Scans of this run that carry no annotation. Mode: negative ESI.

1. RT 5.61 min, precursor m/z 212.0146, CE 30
148.1116/100
146.0959/50
140.9999/38
92.0490/32
156.0109/26
136.0421/26
134.0264/5

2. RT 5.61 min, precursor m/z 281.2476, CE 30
281.2475/100
70.3101/1

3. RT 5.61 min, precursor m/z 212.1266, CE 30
148.1116/100
146.0959/47
140.9999/31
92.0490/31
136.0421/23
156.0110/21
134.0266/4

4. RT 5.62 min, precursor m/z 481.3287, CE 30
391.2342/100
304.2170/71
401.8871/50
90.8766/48
239.0221/47
207.2233/45
108.9408/43

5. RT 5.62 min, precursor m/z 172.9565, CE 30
154.9457/100
172.9564/20

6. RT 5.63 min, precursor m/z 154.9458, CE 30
154.9458/100
72.9914/2
143.7245/1
82.4995/1
146.2353/1
105.6286/1

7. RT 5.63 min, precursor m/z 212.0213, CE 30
148.1116/100
146.0960/44
141.0000/33
92.0490/27
156.0110/21
136.0421/20
212.0253/10

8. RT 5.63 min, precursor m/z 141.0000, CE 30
136.8278/100
74.8540/94

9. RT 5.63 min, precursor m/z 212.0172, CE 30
148.1116/100
146.0959/50
140.9999/32
92.0491/31
136.0422/25
156.0108/21

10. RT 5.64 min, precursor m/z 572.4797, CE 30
441.1808/100
181.9534/85

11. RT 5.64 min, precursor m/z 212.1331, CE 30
148.1116/100
146.0959/43
140.9999/32
92.0490/31
136.0421/24
156.0111/22
212.1362/7

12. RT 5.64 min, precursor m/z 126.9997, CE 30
77.3102/100

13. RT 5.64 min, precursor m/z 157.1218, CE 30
157.1218/100
113.9247/74
98.9376/15
93.0525/11
75.0072/11
113.0954/4
96.9744/4
139.0752/3

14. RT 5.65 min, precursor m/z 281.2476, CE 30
281.2476/100
116.9709/1

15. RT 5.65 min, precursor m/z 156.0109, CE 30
156.0109/100
92.0490/47
79.9797/3
78.9715/2

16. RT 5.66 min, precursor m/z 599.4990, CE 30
231.0933/100
385.2506/78
304.6708/77
385.3208/77
94.0542/76

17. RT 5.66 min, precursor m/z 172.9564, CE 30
154.9458/100
172.9564/20
76.9684/2

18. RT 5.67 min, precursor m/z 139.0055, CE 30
96.9585/100
139.0053/33
109.5255/4
85.5424/4
103.6978/3

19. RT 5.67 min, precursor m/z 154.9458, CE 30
154.9458/100
72.9915/2
133.1383/1

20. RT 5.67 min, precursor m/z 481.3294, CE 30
73.9726/100
95.6035/96
81.7777/94
203.1330/87

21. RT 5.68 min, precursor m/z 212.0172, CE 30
148.1116/100
146.0959/52
140.9998/34
92.0490/30
136.0422/26
156.0110/23
134.0264/5

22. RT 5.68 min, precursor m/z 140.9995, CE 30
106.0115/100
115.9234/88
126.1478/84
92.0994/80
95.0870/80
79.0827/75
117.8850/74
123.9874/74
138.0780/74
130.9941/73

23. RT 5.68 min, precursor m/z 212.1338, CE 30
148.1116/100
146.0960/45
92.0490/32
140.9998/32
156.0109/21
136.0423/20
134.0267/6

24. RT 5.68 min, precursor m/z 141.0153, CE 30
141.0187/100
141.0440/80

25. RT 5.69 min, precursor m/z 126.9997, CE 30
76.8858/100
91.7539/86

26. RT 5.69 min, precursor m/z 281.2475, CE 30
281.2476/100
116.9707/1

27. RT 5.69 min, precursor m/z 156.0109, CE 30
156.0109/100
92.0489/48
79.9795/3
78.9717/1

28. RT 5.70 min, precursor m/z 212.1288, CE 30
148.1117/100
146.0961/51
140.9998/34
92.0489/33
136.0421/25
156.0111/24
134.0264/5

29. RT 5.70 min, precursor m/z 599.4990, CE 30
147.6261/100
201.3781/98
201.3970/84
206.8615/82
188.0929/80
235.1027/79

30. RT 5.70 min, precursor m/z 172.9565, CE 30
154.9458/100
172.9564/20
76.9684/2

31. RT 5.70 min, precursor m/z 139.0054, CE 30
96.9585/100
139.0058/33
97.9371/6
105.3300/5
83.3776/4

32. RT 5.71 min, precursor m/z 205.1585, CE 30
205.1586/100
203.1116/2
193.3523/2
128.7594/2
80.1666/2

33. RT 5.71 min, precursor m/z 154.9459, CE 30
154.9458/100
72.9913/2
134.9742/1
82.0418/1

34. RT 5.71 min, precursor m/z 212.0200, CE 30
148.1116/100
146.0959/50
140.9999/38
92.0490/33
136.0419/25
156.0110/22
134.0266/6

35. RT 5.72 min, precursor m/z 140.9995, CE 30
110.9646/100
80.2911/98

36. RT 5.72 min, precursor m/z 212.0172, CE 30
148.1116/100
146.0959/50
92.0490/32
140.9998/32
136.0422/24
156.0110/21
212.0134/7

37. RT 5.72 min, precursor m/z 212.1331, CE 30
148.1116/100
146.0959/48
141.0000/36
92.0489/31
136.0422/23
156.0110/21
134.0262/5

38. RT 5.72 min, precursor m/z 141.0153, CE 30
91.2794/100

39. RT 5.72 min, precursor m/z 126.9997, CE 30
71.3675/100
85.2200/99

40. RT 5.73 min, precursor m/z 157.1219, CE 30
157.1219/100
113.9247/53
98.9379/14
93.0523/5
75.0071/4
96.9746/3
92.0487/2

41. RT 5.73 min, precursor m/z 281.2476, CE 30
281.2475/100
281.3376/1

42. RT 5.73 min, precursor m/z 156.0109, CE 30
156.0109/100
92.0490/47
79.9795/3
78.9719/1

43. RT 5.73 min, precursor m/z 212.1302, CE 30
148.1116/100
146.0959/49
141.0000/38
92.0490/36
136.0422/23
156.0110/22
134.0266/6

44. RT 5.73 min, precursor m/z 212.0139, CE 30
148.1116/100
146.0960/45
140.9998/32
92.0490/27
156.0109/21
136.0421/20

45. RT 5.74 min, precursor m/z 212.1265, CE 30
148.1116/100
146.0960/44
141.0000/32
92.0489/27
136.0422/25
156.0109/18
134.0260/6

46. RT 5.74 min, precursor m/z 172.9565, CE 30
154.9458/100
172.9564/20
76.9684/2

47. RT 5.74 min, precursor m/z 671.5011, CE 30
203.1104/100
345.0070/57
75.6051/55
149.6606/55
352.1461/55
72.5036/53
77.8388/48
75.8110/45

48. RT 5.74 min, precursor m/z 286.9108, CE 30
232.9236/100
197.4290/9
214.9138/4
164.2547/2

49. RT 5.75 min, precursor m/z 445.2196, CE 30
304.2151/100
331.2658/48
209.2527/33
106.9991/25
217.1767/24
81.0744/24

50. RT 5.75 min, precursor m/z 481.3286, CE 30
391.2353/100
137.3666/95
167.6274/89
114.2295/88
203.1271/88
176.4804/88
233.6764/85

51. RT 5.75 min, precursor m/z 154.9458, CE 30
154.9458/100
72.9914/4

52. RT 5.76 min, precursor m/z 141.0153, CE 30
87.2238/100
103.4441/84

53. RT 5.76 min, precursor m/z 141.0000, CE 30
82.1530/100
106.2470/89
76.6197/86
73.1253/83

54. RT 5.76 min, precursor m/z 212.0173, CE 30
148.1115/100
146.0959/48
140.9999/31
92.0489/28
136.0418/22
156.0110/20
134.0264/5

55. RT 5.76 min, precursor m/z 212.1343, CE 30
148.1116/100
146.0959/50
141.0000/37
92.0490/33
136.0421/26
156.0106/25
212.1349/9
134.0262/6

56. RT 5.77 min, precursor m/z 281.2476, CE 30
281.2475/100
116.9705/1

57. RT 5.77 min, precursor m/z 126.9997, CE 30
105.0880/100

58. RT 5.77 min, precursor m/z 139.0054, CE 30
96.9585/100
139.0050/28
135.0487/4
133.1401/4

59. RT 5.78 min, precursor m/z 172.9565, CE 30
154.9458/100
172.9564/20

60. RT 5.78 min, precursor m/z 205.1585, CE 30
205.1586/100
201.2605/2
131.7154/2
201.2783/2
73.9300/1

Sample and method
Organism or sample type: Homo sapiens
Acquired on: Thermo Q Exactive Plus Orbitrap
Study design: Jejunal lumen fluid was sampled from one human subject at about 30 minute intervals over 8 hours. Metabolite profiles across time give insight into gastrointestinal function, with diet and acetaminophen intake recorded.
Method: CSH, negative mode
Material: jejunum lumen supernatant
Time: time point 8
This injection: factor: Time point 8
Data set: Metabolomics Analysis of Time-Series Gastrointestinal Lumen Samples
